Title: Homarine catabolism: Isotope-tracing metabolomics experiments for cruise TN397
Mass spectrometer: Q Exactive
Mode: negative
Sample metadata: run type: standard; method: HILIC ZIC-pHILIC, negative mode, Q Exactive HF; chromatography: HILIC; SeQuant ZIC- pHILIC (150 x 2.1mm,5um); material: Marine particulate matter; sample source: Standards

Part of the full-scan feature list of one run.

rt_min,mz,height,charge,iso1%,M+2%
5.84,126.0663,4.3e4,-,-,-
5.86,149.0712,4.4e4,-,-,-
5.87,154.9466,8.2e4,-,-,-
5.87,171.1384,7.8e4,-,-,-
5.87,132.0194,7.0e4,-,-,-
5.87,61.0049,6.4e4,-,-,-
5.87,139.0617,6.2e4,-,-,-
5.89,158.0545,6.2e4,-,-,-
5.90,108.9954,1.8e5,-,-,-
5.90,114.9352,1.2e5,-,-,-
5.90,83.0433,5.7e4,-,-,-
5.92,256.2364,1.4e5,-,-,-
5.92,242.1049,5.1e4,-,-,-
5.92,159.0304,4.7e4,-,-,-
5.92,95.9750,4.1e4,-,-,-
5.93,61.0268,1.2e5,-,-,-
5.93,336.3278,5.8e4,-,-,-
5.93,98.9657,4.2e4,-,-,-
5.95,61.1153,2.6e5,-,-,-
5.95,129.0548,7.2e4,-,-,-
5.95,205.0729,6.2e4,-,-,-
5.99,172.9573,1.8e5,-,-,-
5.99,82.9598,7.4e4,-,-,-
5.99,238.1278,6.1e4,-,-,-
5.99,226.9790,4.8e4,-,-,-
6.01,61.0169,1.8e5,-,-,-
6.01,96.0444,9.2e4,-,-,-
6.01,199.1701,8.2e4,-,-,-
6.01,68.0243,8.1e4,-,-,-
6.01,96.9838,7.6e4,-,-,-
6.01,132.0386,6.6e4,-,-,-
6.01,117.9277,6.4e4,-,-,-
6.01,224.0942,6.1e4,-,-,-
6.01,164.0570,6.0e4,-,-,-
6.01,115.0027,5.5e4,-,-,-
6.01,187.0982,4.6e4,-,-,-
6.02,100.0029,7.1e4,-,-,-
6.02,293.1764,7.1e4,-,-,-
6.02,206.0465,5.1e4,-,-,-
6.04,96.0192,6.4e4,-,-,-
6.04,151.0393,4.7e4,-,-,-
6.05,142.0501,9.1e4,-,-,-
6.07,114.9350,5.9e4,-,-,-
6.10,336.3280,5.9e4,-,-,-
6.11,172.0622,5.3e5,-,-,-
6.11,225.0893,5.0e5,-,-,-
6.11,160.0622,4.7e5,-,-,-
6.11,198.0782,4.4e5,-,-,-
6.11,112.0398,4.4e5,-,-,-
6.11,189.0777,4.2e5,-,-,-
6.11,202.0731,4.2e5,-,-,-
6.11,200.0938,4.0e5,-,-,-
6.11,184.0624,3.5e5,-,-,-
6.11,119.0479,3.4e5,-,-,-
6.11,104.0244,3.4e5,-,-,-
6.11,190.0730,3.2e5,-,-,-
6.11,174.0779,2.9e5,-,-,-
6.11,151.0617,2.2e5,-,-,-
6.11,185.0828,2.2e5,-,-,-
6.11,204.0888,2.1e5,-,-,-
6.11,239.1058,2.0e5,-,-,-
6.11,201.0891,2.0e5,-,-,-
6.11,215.1048,1.9e5,-,-,-
6.11,109.0509,1.9e5,-,-,-
6.11,107.0369,1.9e5,-,-,-
6.11,223.0735,1.9e5,-,-,-
6.11,199.0735,1.8e5,-,-,-
6.11,229.0845,1.8e5,-,-,-
6.11,218.1047,1.7e5,-,-,-
6.11,187.0733,1.7e5,-,-,-
6.11,179.0568,1.7e5,-,-,-
6.11,217.0844,1.6e5,-,-,-
6.11,228.0890,1.6e5,-,-,-
6.11,211.0736,1.6e5,-,-,-
6.11,149.0826,1.5e5,-,-,-
6.11,174.0666,1.5e5,-,-,-
6.11,126.0663,1.5e5,-,-,-
6.11,166.0616,1.5e5,-,-,-
6.11,237.0894,1.4e5,-,-,-
6.11,176.0937,1.4e5,-,-,-
6.11,243.1000,1.4e5,-,-,-
6.11,155.0355,1.3e5,-,-,-
6.11,252.1007,1.3e5,-,-,-
6.11,205.0728,1.2e5,-,-,-
6.11,146.0464,1.2e5,-,-,-
6.11,227.1049,1.1e5,-,-,-
6.11,189.0891,1.1e5,-,-,-
6.11,178.0728,1.0e5,-,-,-
6.11,139.0617,9.6e4,-,-,-
6.11,180.0774,9.5e4,-,-,-
6.11,170.0466,9.1e4,-,-,-
6.11,99.0553,8.2e4,-,-,-
6.11,187.0983,7.7e4,-,-,-
6.11,158.0352,7.4e4,-,-,-
6.11,199.0620,7.4e4,-,-,-
6.11,197.0829,7.2e4,-,-,-
6.11,182.0467,7.1e4,-,-,-
6.11,226.0736,7.0e4,-,-,-
6.11,124.0588,6.2e4,-,-,-
6.11,131.0606,5.9e4,-,-,-
